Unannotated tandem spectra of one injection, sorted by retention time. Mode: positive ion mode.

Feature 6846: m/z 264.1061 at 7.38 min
83.044 33
84.043 33
89.043 33
97.023 33
97.033 33
98.060 33
133.036 33
134.061 67
174.020 33
178.024 33
184.069 67
184.082 100
186.976 33

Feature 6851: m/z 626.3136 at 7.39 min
60.048 4
96.050 4
97.031 10
138.055 10
139.061 6
144.066 10
145.063 8
168.064 11
186.076 31
187.080 33
204.087 100
205.088 79
405.000 8
406.010 8

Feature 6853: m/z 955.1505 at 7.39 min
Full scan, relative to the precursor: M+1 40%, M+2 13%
136.069 3
348.078 100
551.132 3
551.172 3
630.889 8
630.907 3
752.051 5
752.070 5
752.124 3

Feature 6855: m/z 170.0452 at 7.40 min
42.037 5
56.052 11
67.045 5
68.053 11
72.078 8
81.043 27
82.067 8
83.058 57
95.067 11
96.072 53
97.077 18
109.083 23
124.089 100
125.072 8

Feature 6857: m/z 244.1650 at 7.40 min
70.061 50
70.065 100
142.121 50

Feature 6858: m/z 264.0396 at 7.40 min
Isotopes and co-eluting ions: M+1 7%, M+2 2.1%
84.043 33
85.028 33
86.093 67
86.101 33
96.038 33
98.055 33
106.065 33
134.051 33
144.066 33
184.055 67
184.074 100
186.970 67
218.098 33

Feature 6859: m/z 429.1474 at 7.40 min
70.062 67
136.058 67
137.067 67
200.917 33
200.939 33
202.930 33
208.060 67
226.056 33
226.071 100
244.077 67
244.092 33
249.037 33
251.061 33
347.030 67

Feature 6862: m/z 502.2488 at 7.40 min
70.061 25
97.027 50
102.056 25
129.105 100
178.061 25
184.078 25
240.126 25
240.135 50
244.165 25
264.029 25
299.065 25
360.060 25
378.062 25
387.191 25

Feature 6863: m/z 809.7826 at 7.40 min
97.024 50
274.973 12
303.129 25
303.154 12
308.052 25
404.996 25
405.010 50
405.030 37
405.989 25
406.004 25
428.052 25
485.005 25
723.841 25
809.789 100

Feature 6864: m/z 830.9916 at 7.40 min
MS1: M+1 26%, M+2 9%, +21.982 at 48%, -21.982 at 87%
426.989 100
506.954 4
830.996 16

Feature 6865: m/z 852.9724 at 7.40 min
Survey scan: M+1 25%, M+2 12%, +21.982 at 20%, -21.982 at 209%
204.078 3
222.904 3
336.934 3
426.980 7
426.989 7
448.967 100
490.091 3
490.122 7
528.953 43
754.978 3
815.417 3
852.981 46

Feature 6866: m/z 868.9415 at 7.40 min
204.085 80
262.097 20
464.953 80
544.898 20
544.934 40
868.955 100

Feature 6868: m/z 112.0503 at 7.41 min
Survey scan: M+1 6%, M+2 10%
40.018 100
52.021 100
68.047 100
82.053 100
95.028 100
112.047 100

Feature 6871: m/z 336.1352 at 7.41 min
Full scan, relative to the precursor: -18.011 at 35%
73.024 14
74.017 14
84.044 100
87.061 41
98.982 27
104.099 27
126.056 83
138.053 41
144.061 27
144.071 27
168.067 41
184.962 27
186.070 27
204.085 27

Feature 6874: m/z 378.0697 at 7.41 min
72.074 4
110.066 4
124.998 4
166.067 13
166.076 9
184.074 100
223.105 4
264.034 31

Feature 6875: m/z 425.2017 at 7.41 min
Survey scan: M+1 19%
70.065 31
98.036 4
110.069 4
116.066 7
116.078 7
185.088 7
185.105 7
206.046 7
213.075 4
213.091 18
213.122 100
225.093 4
231.048 4
328.168 7

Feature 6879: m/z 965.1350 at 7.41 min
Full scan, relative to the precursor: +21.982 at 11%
136.056 5
636.087 100
636.176 5
830.044 5
830.080 8
830.157 5
965.127 45

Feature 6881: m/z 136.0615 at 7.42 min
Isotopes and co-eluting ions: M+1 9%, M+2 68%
119.034 100

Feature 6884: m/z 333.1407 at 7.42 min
69.033 6
76.042 6
78.034 9
80.048 9
84.047 12
96.044 6
97.027 9
106.026 9
123.056 100
124.059 15
130.049 21
136.059 84
137.069 21
170.048 19

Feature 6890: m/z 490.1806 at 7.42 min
184.078 61
241.131 66
264.043 77
265.044 76
273.119 32
322.140 23
322.165 32
357.181 57
360.050 22
361.061 55
374.157 21
375.194 100
455.181 19
472.220 19

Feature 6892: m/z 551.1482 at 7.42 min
70.065 14
136.063 72
339.120 14
339.146 14
348.080 100

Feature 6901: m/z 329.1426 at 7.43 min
70.061 15
84.055 23
98.980 31
109.067 8
114.057 8
134.060 8
134.072 23
136.081 31
151.054 8
151.092 23
151.102 15
162.064 8
173.092 15
197.105 100

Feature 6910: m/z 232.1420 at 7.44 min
69.029 5
70.062 37
84.079 5
110.061 5
112.078 5
116.071 5
119.035 10
132.088 10
133.092 19
146.062 14
158.089 5
160.078 14
161.080 100
176.106 5

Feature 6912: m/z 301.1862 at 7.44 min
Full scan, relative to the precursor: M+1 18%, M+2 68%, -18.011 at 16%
45.029 20
70.068 40
84.078 100
112.050 60
173.088 40
173.103 20
184.063 20
238.010 20
264.137 20

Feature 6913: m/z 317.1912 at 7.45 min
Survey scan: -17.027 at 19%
84.077 100
116.068 50
230.114 50

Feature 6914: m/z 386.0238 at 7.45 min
70.059 50
70.065 100
72.076 50
97.026 50
110.072 50
112.087 50
129.094 50
134.028 50
136.058 50
174.083 100
175.120 50
226.132 50
226.153 50
280.182 100

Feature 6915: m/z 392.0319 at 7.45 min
124.939 100
136.072 40
147.111 20
149.018 40
240.146 20
290.072 20
290.100 20
374.027 40
374.035 20
392.037 60

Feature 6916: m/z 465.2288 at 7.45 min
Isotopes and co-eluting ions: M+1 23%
110.073 10
126.052 30
126.060 10
129.102 20
150.047 10
158.093 10
186.070 10
204.075 10
204.095 10
244.143 20
245.130 20
245.136 10
262.147 58
465.232 100

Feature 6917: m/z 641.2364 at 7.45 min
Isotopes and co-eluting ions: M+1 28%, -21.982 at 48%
97.030 1
204.095 1
397.176 4
480.218 3
495.181 1
508.170 1
508.193 4
508.221 1
526.210 3
526.226 1
573.678 1
592.315 1
623.214 3
641.241 100

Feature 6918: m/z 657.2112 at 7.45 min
413.122 50
413.159 50
496.157 50
524.178 100
542.215 50
641.223 50
641.280 50

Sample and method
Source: Homo sapiens
Acquired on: ABI Sciex 6600 TripleTOF
Strain: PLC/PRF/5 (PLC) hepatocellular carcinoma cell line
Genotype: wild type
Material: Cultured cells
Run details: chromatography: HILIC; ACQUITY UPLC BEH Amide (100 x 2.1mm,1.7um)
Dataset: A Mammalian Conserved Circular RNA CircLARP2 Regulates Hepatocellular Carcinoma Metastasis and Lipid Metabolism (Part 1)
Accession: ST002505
